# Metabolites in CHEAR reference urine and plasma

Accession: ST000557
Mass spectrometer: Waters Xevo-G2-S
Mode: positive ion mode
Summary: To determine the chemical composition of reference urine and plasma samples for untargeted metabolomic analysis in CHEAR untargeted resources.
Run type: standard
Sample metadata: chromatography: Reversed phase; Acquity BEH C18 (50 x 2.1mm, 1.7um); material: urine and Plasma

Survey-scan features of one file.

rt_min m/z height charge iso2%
1.05 429.409 2.0e2 - -
1.05 280.089 2.0e2 - -
1.05 579.553 1.9e2 - -
1.05 688.508 1.8e2 - -
1.05 228.204 1.7e2 - -
1.05 407.339 1.6e2 - -
1.05 228.185 1.4e2 - -
1.05 551.522 1.3e2 - -
1.05 194.107 1.0e2 - -
1.07 286.914 5.1e2 - -
1.07 565.588 4.8e2 - -
1.07 141.137 2.5e2 - -
1.07 539.545 1.9e2 - -
1.07 429.384 1.7e2 - -
1.07 168.962 1.5e2 - -
1.07 610.664 1.4e2 - -
1.07 176.950 1.3e2 - -
1.08 186.992 3.6e2 - -
1.08 566.585 3.4e2 - -
1.08 556.306 2.7e2 - -
1.08 354.282 2.5e2 - -
1.08 406.322 1.9e2 - -
1.08 501.427 1.6e2 - -
1.08 390.275 1.3e2 - -
1.08 179.069 1.1e2 - -
1.08 376.256 1.1e2 - -
1.08 182.999 1.0e2 - -
1.10 131.528 5.1e2 - -
1.10 638.668 3.8e2 - -
1.10 101.109 3.3e2 - -
1.10 310.313 3.2e2 - -
1.10 284.896 2.8e2 - -
1.10 494.796 2.2e2 - -
1.10 590.404 2.1e2 - -
1.10 116.108 1.8e2 - -
1.10 551.536 1.3e2 - -
1.10 624.605 1.0e2 - -
1.12 171.144 5.1e2 - -
1.12 280.098 4.5e2 - -
1.12 538.517 4.5e2 - -
1.12 610.654 2.6e2 - -
1.12 509.502 1.9e2 - -
1.12 400.254 1.5e2 - -
1.12 522.585 1.4e2 - -
1.12 140.984 1.3e2 - -
1.12 756.634 1.3e2 - -
1.14 101.104 3.2e2 - -
1.14 143.963 1.2e2 - -
1.14 457.469 8.7e1 - -
1.14 550.655 8.6e1 - -
1.15 336.331 1.7e2 - -
1.15 593.582 1.6e2 - -
1.15 252.074 1.6e2 - -
1.17 566.554 3.1e2 - -
1.17 124.086 3.0e2 - -
1.17 634.444 2.8e2 - -
1.17 658.411 1.6e2 - -
1.17 195.117 1.5e2 - -
1.17 112.022 1.3e2 - -
1.17 744.533 1.2e2 - -
1.19 610.633 5.0e2 - -
1.19 369.376 2.6e2 - -
1.19 457.415 2.4e2 - -
1.19 195.129 1.8e2 - -
1.19 194.116 1.0e2 - -
1.20 100.114 6.7e2 - -
1.20 610.604 4.2e2 - -
1.20 420.336 3.0e2 - -
1.20 239.152 2.2e2 - -
1.20 369.396 2.1e2 - -
1.20 105.949 2.0e2 - -
1.20 663.471 1.9e2 - -
1.20 352.186 1.6e2 - -
1.22 199.176 1.7e2 - -
1.22 551.626 1.7e2 - -
1.22 195.122 1.6e2 - -
1.22 688.502 1.2e2 - -
1.24 286.910 5.1e2 - -
1.24 280.094 4.7e2 - -
1.24 143.958 2.9e2 - -
1.24 184.113 1.0e2 - -
1.25 610.641 6.5e2 - -
1.25 182.992 2.0e2 - -
1.25 430.391 1.8e2 - -
1.25 429.338 1.3e2 - -
1.25 611.655 1.1e2 - -
1.28 384.325 4.9e2 - -
1.28 566.576 4.2e2 - -
1.28 186.990 3.6e2 - -
1.28 132.533 3.4e2 - -
1.28 246.954 3.1e2 - -
1.28 244.959 2.4e2 - -
1.28 736.540 2.0e2 - -
1.28 556.255 1.7e2 - -
1.28 208.132 1.4e2 - -
1.28 286.925 1.3e2 - -
1.29 557.266 2.5e2 - -
1.29 185.986 1.9e2 - -
1.29 384.381 1.5e2 - -
1.29 385.338 1.3e2 - -
